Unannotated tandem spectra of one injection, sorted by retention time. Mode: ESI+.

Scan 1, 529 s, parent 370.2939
peaks <- data.frame(mz = c(123.0786, 154.0926, 199.0443, 339.2758, 217.2178, 98.0832, 95.0660, 311.3025, 310.2262, 219.0402, 352.2567, 259.3127, 314.2683, 161.0907),
  intensity = c(100, 42, 27, 8, 7, 6, 5, 5, 5, 4, 4, 4, 3, 3))

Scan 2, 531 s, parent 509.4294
peaks <- data.frame(mz = c(356.2729, 478.3230, 154.0833, 449.2728, 357.3140, 491.4708),
  intensity = c(100, 29, 27, 6, 4, 4))

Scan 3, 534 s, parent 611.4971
peaks <- data.frame(mz = c(593.5500, 558.4439, 418.4010, 356.0020, 594.4744, 355.0174, 579.2698, 546.3718, 554.3604, 535.4748, 551.4020, 521.4533, 524.4259, 369.2010, 473.3308, 357.0668, 553.3625, 526.1760, 301.1862, 424.7562, 547.2499, 333.1870, 329.1479, 417.3864, 525.4753, 267.2390, 325.2409, 367.3170, 602.8817, 476.6691, 517.3388, 490.8208, 221.0446, 487.4218, 527.2458, 440.3458),
  intensity = c(100, 69, 64, 32, 31, 31, 31, 30, 22, 21, 20, 19, 17, 16, 16, 15, 15, 14, 14, 14, 13, 13, 13, 13, 12, 12, 11, 10, 10, 9, 9, 9, 9, 8, 7, 7))

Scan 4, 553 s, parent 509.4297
peaks <- data.frame(mz = c(356.1988, 154.0356, 478.3717, 491.3335),
  intensity = c(100, 29, 29, 5))

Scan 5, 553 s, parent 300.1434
peaks <- data.frame(mz = c(282.1763, 283.1954, 197.8505, 105.9761, 203.0654, 283.9582, 156.9170, 264.2332, 236.2651, 241.1870, 200.0309, 268.1922, 242.0411, 202.1152, 239.1821, 199.1773, 267.1911, 266.0918, 270.0920, 161.1781, 195.0081, 109.1239, 169.1700, 244.0402, 214.8139, 59.0772),
  intensity = c(100, 97, 43, 23, 22, 17, 16, 14, 14, 13, 13, 12, 12, 12, 12, 12, 11, 10, 10, 10, 9, 8, 8, 7, 6, 5))

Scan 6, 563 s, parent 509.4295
peaks <- data.frame(mz = c(356.2447, 478.3448, 491.2449, 154.0550, 368.3318, 357.2364),
  intensity = c(100, 30, 29, 29, 6, 4))

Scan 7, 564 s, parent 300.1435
peaks <- data.frame(mz = c(282.2465, 283.2715, 264.2553, 255.7191, 128.9698, 211.0737, 219.8498, 180.1441, 281.1108, 203.1799, 199.1153, 257.8729, 230.1307, 242.0867, 170.1567, 254.2484, 269.1537, 198.1259, 190.0308, 200.0936, 246.2305, 99.9886, 244.1085, 137.1225, 183.1885, 154.0047, 81.0630, 195.1677, 240.0939, 163.0652, 245.0786),
  intensity = c(100, 58, 33, 21, 15, 15, 12, 10, 10, 10, 10, 8, 7, 7, 7, 7, 6, 6, 6, 6, 5, 5, 5, 5, 5, 5, 5, 4, 4, 4, 3))

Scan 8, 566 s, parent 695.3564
peaks <- data.frame(mz = c(637.3567, 677.4153, 635.5732, 665.0850, 569.2276, 620.8521, 309.2230, 541.7261, 657.3059, 242.1580, 457.0984, 413.8361, 663.5334, 408.4130, 533.2653, 453.3481, 364.8405, 380.4000, 676.4444, 416.4244, 678.3978, 555.3554, 459.2488, 570.3568, 573.5221, 595.6924, 651.6653, 444.0123, 612.9309, 184.1028, 659.5000, 597.4512, 575.4590, 679.6249, 634.2907, 387.3087),
  intensity = c(100, 59, 48, 38, 22, 22, 18, 17, 16, 14, 13, 12, 12, 11, 11, 11, 10, 10, 9, 9, 8, 8, 8, 8, 6, 6, 6, 5, 5, 5, 5, 5, 4, 4, 4, 4))

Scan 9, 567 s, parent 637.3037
peaks <- data.frame(mz = c(581.1993, 393.0774, 525.1129, 336.9898, 469.0873, 413.0374, 449.1581, 363.1212),
  intensity = c(100, 53, 17, 14, 12, 5, 4, 4))

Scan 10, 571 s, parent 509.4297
peaks <- data.frame(mz = c(356.2246, 478.3701, 154.0601, 491.2784, 451.1885, 240.0621, 435.0781, 181.0032, 449.2090),
  intensity = c(100, 32, 27, 14, 12, 10, 10, 8, 4))

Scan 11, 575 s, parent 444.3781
peaks <- data.frame(mz = c(427.1660, 426.3878, 408.0849, 341.0089, 307.9610, 213.1800, 218.1788, 257.2856, 359.0589, 387.3229, 346.2727, 328.8820, 388.1155, 364.1972, 323.8589, 231.2498, 421.0699, 161.0113, 185.2358, 398.2434, 417.1931, 359.8457, 164.1729, 428.1784, 202.1796, 141.1771, 412.7248, 206.1558, 181.1061, 312.1186, 428.8459, 313.1399),
  intensity = c(100, 95, 83, 36, 35, 32, 31, 30, 29, 28, 28, 25, 23, 22, 21, 20, 18, 18, 16, 16, 15, 15, 14, 14, 13, 12, 11, 9, 9, 7, 7, 6))

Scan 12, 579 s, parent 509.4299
peaks <- data.frame(mz = c(356.2237, 154.0785, 478.4178, 240.0594, 491.3087, 181.0273, 184.0988),
  intensity = c(100, 28, 26, 10, 9, 5, 3))

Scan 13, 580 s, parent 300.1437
peaks <- data.frame(mz = c(283.3324, 282.3403, 240.0372, 240.9513, 226.9236, 243.1774, 158.2083, 164.1031, 232.1929, 152.1383, 122.1113, 244.1502, 134.9911, 106.0415, 146.1371, 242.0379, 156.0748, 181.1381, 199.2129),
  intensity = c(100, 56, 33, 14, 13, 10, 9, 9, 9, 8, 8, 5, 5, 5, 3, 3, 3, 3, 3))

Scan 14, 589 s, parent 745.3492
peaks <- data.frame(mz = c(687.1414, 727.4030, 685.1782, 728.4516, 660.1885),
  intensity = c(100, 26, 16, 16, 5))

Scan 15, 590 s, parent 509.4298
peaks <- data.frame(mz = c(356.2789, 478.3609, 154.0665, 491.3962, 357.2604, 492.4001, 479.3683),
  intensity = c(100, 31, 28, 8, 4, 3, 3))

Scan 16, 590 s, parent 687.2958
peaks <- data.frame(mz = c(631.2347, 575.1723, 387.1486, 687.2973, 331.0857, 198.9922, 519.1098),
  intensity = c(100, 71, 60, 25, 21, 17, 12))

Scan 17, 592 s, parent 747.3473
peaks <- data.frame(mz = c(689.2737, 688.3367, 729.4808, 687.4483, 547.3354, 665.4213, 728.6608, 730.5610, 659.5612, 686.3672, 711.4331, 184.0408, 354.1313, 548.2955, 644.1712, 623.5355, 683.6320),
  intensity = c(100, 22, 15, 8, 7, 6, 6, 5, 5, 5, 4, 4, 4, 3, 3, 3, 3))

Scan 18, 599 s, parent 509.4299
peaks <- data.frame(mz = c(356.3095, 154.1037, 478.4170, 449.2931, 357.2980, 479.4341, 491.5905, 167.9440, 123.0625),
  intensity = c(100, 27, 27, 6, 5, 4, 4, 3, 3))

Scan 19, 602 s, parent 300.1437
peaks <- data.frame(mz = c(282.3246, 240.1274, 283.2927, 241.1562, 203.2502, 284.1720, 215.1255, 168.2101, 172.0028, 88.0684, 212.0419, 256.9923, 200.1517, 268.2717, 246.2277, 81.0144, 241.8567),
  intensity = c(100, 60, 58, 37, 31, 29, 27, 24, 19, 17, 15, 14, 14, 14, 10, 7, 6))

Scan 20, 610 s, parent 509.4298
peaks <- data.frame(mz = c(356.2664, 154.0605, 478.3712, 491.4885, 449.2999, 123.1314, 357.2492),
  intensity = c(100, 33, 30, 6, 6, 4, 3))

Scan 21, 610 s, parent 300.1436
peaks <- data.frame(mz = c(283.2373, 282.1327, 240.8401, 258.9027, 202.1230, 239.2247, 213.8810, 264.1450, 253.0297, 239.9654, 242.0588, 215.8666, 225.0811, 132.9980, 201.1645, 255.0707, 243.2126, 168.1469, 80.9604, 140.0200),
  intensity = c(100, 65, 27, 16, 13, 13, 13, 12, 10, 10, 8, 7, 6, 5, 5, 4, 4, 4, 3, 3))

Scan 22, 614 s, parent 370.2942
peaks <- data.frame(mz = c(123.1362, 154.1053, 199.1024, 311.3199, 81.0118, 217.0967, 339.2877, 312.0390),
  intensity = c(100, 41, 29, 18, 12, 10, 7, 3))

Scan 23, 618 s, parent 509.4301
peaks <- data.frame(mz = c(356.2898, 154.0720, 478.3712, 491.5036),
  intensity = c(100, 26, 24, 8))

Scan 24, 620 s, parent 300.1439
peaks <- data.frame(mz = c(283.1566, 282.2822, 258.0726, 142.9947, 183.9511, 198.7757, 241.0794, 208.2085, 192.1476, 224.0978, 109.0746, 240.2508, 264.1330, 228.2655, 200.1930, 268.2340, 271.0363, 211.9888, 225.2440, 198.1029, 110.0790, 146.1102, 195.0868, 204.1892),
  intensity = c(100, 59, 39, 28, 27, 24, 23, 18, 16, 15, 14, 14, 12, 11, 11, 9, 9, 9, 8, 8, 7, 6, 6, 5))

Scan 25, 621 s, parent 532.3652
peaks <- data.frame(mz = c(514.3028, 515.3138, 496.4234, 474.5047, 447.5336, 513.2849, 495.4560, 472.4367, 378.2793, 379.3194, 473.2590, 415.1968, 313.2809, 419.4381, 390.3866, 411.2093, 448.3717, 505.4937, 435.3567, 388.3619, 345.2412, 476.3053, 282.2918, 491.3382, 348.3005, 412.4479, 497.3090, 446.8346, 293.2794, 278.0485, 456.2474, 400.2433, 249.3158, 417.1566, 328.3941, 464.4306),
  intensity = c(100, 62, 42, 30, 22, 16, 16, 15, 14, 13, 12, 12, 11, 10, 10, 10, 10, 10, 10, 10, 9, 9, 9, 9, 9, 8, 8, 8, 8, 8, 8, 8, 8, 7, 6, 6))

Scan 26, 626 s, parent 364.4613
peaks <- data.frame(mz = c(346.2404, 347.1419, 225.0637, 301.1474, 323.3070, 327.8387, 304.2344, 196.0220, 322.2268, 314.8684, 122.9698, 247.2729, 135.0727, 309.1907, 282.0368, 119.9560, 276.2431, 333.1396, 184.9152, 94.0284, 133.0369, 350.0103, 187.0761, 306.1659, 99.1301, 154.8319, 337.1340, 251.2159, 97.0962, 194.1897, 163.8668, 295.2287, 237.2544, 226.1901, 291.7965, 79.0105),
  intensity = c(100, 69, 19, 18, 16, 13, 12, 12, 12, 12, 11, 11, 10, 10, 10, 9, 9, 8, 8, 7, 7, 7, 7, 6, 6, 6, 6, 5, 5, 5, 5, 4, 4, 4, 4, 4))

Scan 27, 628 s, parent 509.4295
peaks <- data.frame(mz = c(356.2133, 154.0140, 478.2781, 491.2330, 449.0658, 123.0732),
  intensity = c(100, 27, 25, 13, 5, 4))

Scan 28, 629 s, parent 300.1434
peaks <- data.frame(mz = c(282.1227, 283.3100, 244.1198, 190.0124, 268.1844, 107.1007, 201.1723, 265.0174, 106.0218, 258.1589, 242.2352, 166.1591, 239.9657, 125.0055, 180.0370, 270.2166, 175.9739),
  intensity = c(100, 57, 18, 15, 14, 14, 11, 10, 10, 6, 6, 5, 5, 5, 4, 4, 4))

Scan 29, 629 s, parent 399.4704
peaks <- data.frame(mz = c(199.0729, 299.1617, 213.0545, 143.0103, 101.0958, 296.2942, 98.9839, 301.1401, 381.3158, 124.9992, 243.1005, 310.3115),
  intensity = c(100, 22, 21, 20, 12, 11, 8, 7, 7, 4, 4, 3))

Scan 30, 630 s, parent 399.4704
peaks <- data.frame(mz = c(299.1061, 311.2463, 358.4008, 198.9904, 381.3508, 300.1482),
  intensity = c(100, 38, 23, 15, 6, 6))

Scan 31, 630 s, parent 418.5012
peaks <- data.frame(mz = c(358.4449, 376.4550, 377.4591),
  intensity = c(100, 22, 6))

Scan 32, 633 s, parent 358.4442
peaks <- data.frame(mz = c(358.4448, 357.4388, 358.2877, 358.3093, 358.3529, 358.3745, 358.1887),
  intensity = c(100, 24, 2, 1, 1, 1, 1))

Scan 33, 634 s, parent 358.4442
peaks <- data.frame(mz = c(341.1181, 283.2839, 243.0547, 264.1908, 296.2999, 159.0060, 340.2173, 341.9980, 298.9466, 329.1525, 313.2649, 172.8562, 140.1122, 182.8489, 270.0576, 327.2466, 194.1685, 315.9270, 332.0955, 284.2805, 289.9976, 285.0826, 303.2627, 135.0206, 271.8303, 172.1035, 117.9629, 311.9361, 298.1743, 263.1701),
  intensity = c(100, 78, 46, 44, 35, 26, 22, 18, 17, 16, 15, 14, 14, 14, 13, 13, 13, 12, 11, 11, 10, 9, 9, 9, 8, 7, 7, 7, 6, 5))

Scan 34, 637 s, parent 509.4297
peaks <- data.frame(mz = c(356.2004, 478.3122, 154.0514, 491.3871, 357.1753, 449.1861),
  intensity = c(100, 40, 36, 5, 4, 4))

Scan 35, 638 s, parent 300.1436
peaks <- data.frame(mz = c(283.2928, 282.3167, 192.1611, 200.0767, 199.1042, 272.2849, 201.0944, 264.2413, 99.0214, 284.1234, 126.0318, 121.1069),
  intensity = c(100, 54, 27, 23, 16, 15, 9, 8, 7, 6, 6, 6))

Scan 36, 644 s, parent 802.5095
peaks <- data.frame(mz = c(745.3163, 802.5165, 717.4067, 784.5656, 743.4935, 744.3354, 741.9807, 785.5222, 720.4380, 742.7938, 687.3801, 715.5035, 495.2629, 793.9243, 661.0327, 684.0209, 496.2833, 329.2034, 630.7123, 478.2482, 766.1697, 754.5331, 429.2212, 721.2626, 629.3502, 662.2197, 790.5354, 617.4559, 328.0107, 682.2517, 640.7654, 699.9553, 583.3474, 759.2180, 490.3896, 227.0274),
  intensity = c(100, 99, 83, 69, 66, 50, 42, 39, 36, 29, 24, 22, 18, 18, 16, 15, 14, 12, 12, 11, 11, 9, 9, 9, 8, 8, 8, 8, 8, 8, 8, 7, 7, 7, 7, 7))

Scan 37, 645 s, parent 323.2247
peaks <- data.frame(mz = c(305.3620, 263.2448, 264.1927, 165.1833, 238.7795, 225.1446, 287.1780, 109.0231, 197.1824, 291.1889, 83.0194, 194.9355, 137.0696, 266.2177, 154.9964, 180.0826, 265.2604, 191.2331, 295.9222, 169.1904, 100.0658, 235.9724, 249.0727, 89.0987, 177.1221),
  intensity = c(100, 20, 13, 13, 12, 10, 10, 8, 7, 6, 5, 5, 5, 5, 5, 4, 4, 4, 4, 4, 4, 4, 3, 3, 3))

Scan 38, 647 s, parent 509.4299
peaks <- data.frame(mz = c(356.2085, 154.0743, 478.3230, 491.4629, 123.0808),
  intensity = c(100, 28, 24, 4, 3))

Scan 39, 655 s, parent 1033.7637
peaks <- data.frame(mz = c(997.7307, 998.6239, 948.4178, 949.2293, 976.5393, 897.8043, 975.3777, 677.3257, 858.3615, 685.4460, 970.8403, 917.3651, 721.4703, 838.5228, 973.3948, 915.5464, 830.6989, 1007.4456, 921.5043, 761.1098, 1001.6086, 701.6475, 699.7264, 974.0440, 663.3991),
  intensity = c(100, 66, 28, 24, 17, 16, 16, 10, 9, 9, 8, 7, 7, 7, 6, 5, 5, 5, 5, 4, 4, 3, 3, 3, 3))

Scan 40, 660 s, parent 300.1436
peaks <- data.frame(mz = c(282.3028, 283.2562, 241.0794, 258.3203, 214.8580, 252.1679, 81.0320, 272.3362, 183.1993, 239.0972, 95.1297, 124.0804, 218.1465, 240.2192, 241.9600, 176.1926, 162.1855, 107.9194, 178.0909, 283.9551),
  intensity = c(100, 72, 31, 28, 24, 20, 19, 19, 17, 16, 14, 13, 12, 11, 10, 9, 8, 8, 7, 7))

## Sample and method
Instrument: LTQ Velos ETD
Sample: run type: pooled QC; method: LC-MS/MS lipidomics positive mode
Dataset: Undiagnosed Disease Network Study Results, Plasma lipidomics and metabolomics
